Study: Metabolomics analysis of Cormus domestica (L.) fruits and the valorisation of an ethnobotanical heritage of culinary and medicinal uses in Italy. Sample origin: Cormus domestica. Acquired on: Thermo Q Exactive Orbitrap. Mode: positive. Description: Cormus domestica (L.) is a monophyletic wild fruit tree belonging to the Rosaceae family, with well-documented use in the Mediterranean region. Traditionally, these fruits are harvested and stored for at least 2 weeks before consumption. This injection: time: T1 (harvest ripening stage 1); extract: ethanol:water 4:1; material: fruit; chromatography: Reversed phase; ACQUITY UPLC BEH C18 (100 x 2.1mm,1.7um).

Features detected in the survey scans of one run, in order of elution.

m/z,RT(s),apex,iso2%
286.0917,29,6.4e6,-
236.1123,29,5.7e6,-
187.0598,29,5.3e6,-
176.0914,29,4.4e6,-
649.2173,29,4.2e6,-
193.0492,29,3.9e6,-
295.1022,29,3.2e6,-
293.0630,29,2.5e6,-
243.0858,29,2.3e6,-
135.0438,29,2.3e6,-
194.1019,29,2.2e6,-
189.0756,29,2.2e6,-
183.0752,29,2.1e6,-
126.0547,29,2.1e6,-
260.0526,29,2.0e6,-
475.1761,29,1.7e6,-
131.0586,29,1.6e6,-
207.0648,29,1.6e6,-
157.0605,29,1.5e6,-
490.1758,29,1.4e6,-
231.0859,29,1.4e6,-
177.0542,29,1.4e6,-
487.1649,29,7.0e6,-
423.0890,29,6.0e6,-
458.1858,29,5.8e6,-
169.0491,29,5.3e6,-
161.0916,29,4.3e6,-
192.0862,29,4.0e6,-
171.0760,29,3.5e6,-
249.1076,29,2.5e6,-
235.0595,29,2.4e6,-
276.1186,29,2.0e6,-
219.0858,29,1.9e6,-
113.0706,29,1.8e6,-
414.1598,29,1.7e6,-
386.1649,29,1.7e6,-
201.0753,29,1.6e6,-
223.0919,29,1.6e6,-
149.0691,29,1.5e6,-
323.1443,29,1.3e6,-
124.0390,30,9.3e6,-
246.0604,30,7.8e6,-
164.0914,30,5.0e6,-
219.0971,30,4.1e6,-
131.1175,30,3.6e6,-
137.0587,30,3.5e6,-
246.1079,30,3.5e6,-
162.1122,30,3.1e6,-
261.0959,30,2.7e6,-
160.1330,30,2.2e6,-
440.1754,30,2.1e6,-
167.0920,30,2.0e6,-
224.0630,30,1.9e6,-
339.1283,30,1.8e6,-
231.0260,30,1.7e6,-
232.1175,30,1.7e6,-
176.1278,30,1.7e6,-
384.1492,30,1.5e6,-
370.1699,30,1.4e6,-
326.1438,30,1.1e6,-
176.1027,30,1.0e6,-
281.0863,30,9.1e6,-
187.1073,30,7.9e6,-
260.1125,30,6.7e6,-
181.0491,30,6.3e6,-
218.1019,30,5.0e6,-
202.1070,30,4.9e6,-
337.0524,30,4.5e6,-
194.1171,30,4.3e6,-
314.0912,30,2.7e6,-
288.2026,30,2.6e6,-
190.1069,30,2.4e6,-
351.0680,30,2.1e6,-
203.1021,30,2.1e6,-
228.0497,30,2.0e6,-
337.1600,30,1.9e6,-
412.1441,30,1.8e6,-
321.1175,30,1.5e6,-
86.0962,30,1.4e6,-
132.1016,30,1.3e6,-
230.1019,30,1.2e6,-
201.0867,30,1.2e6,-
224.0947,30,1.1e6,-
206.1019,30,8.4e6,-
102.1275,30,8.0e6,-
332.1335,30,6.8e6,-
263.0758,30,6.7e6,-
219.1334,30,6.2e6,-
158.0809,30,4.3e6,-
144.1015,30,4.3e6,-
261.0601,30,4.1e6,-
148.0964,30,4.1e6,-
174.1121,30,3.5e6,-
277.1026,30,3.1e6,-
114.0547,30,2.9e6,-
204.1339,30,2.9e6,-
232.1288,30,2.9e6,-
259.1285,30,2.9e6,-
142.0860,30,2.7e6,-
235.0809,30,2.4e6,-
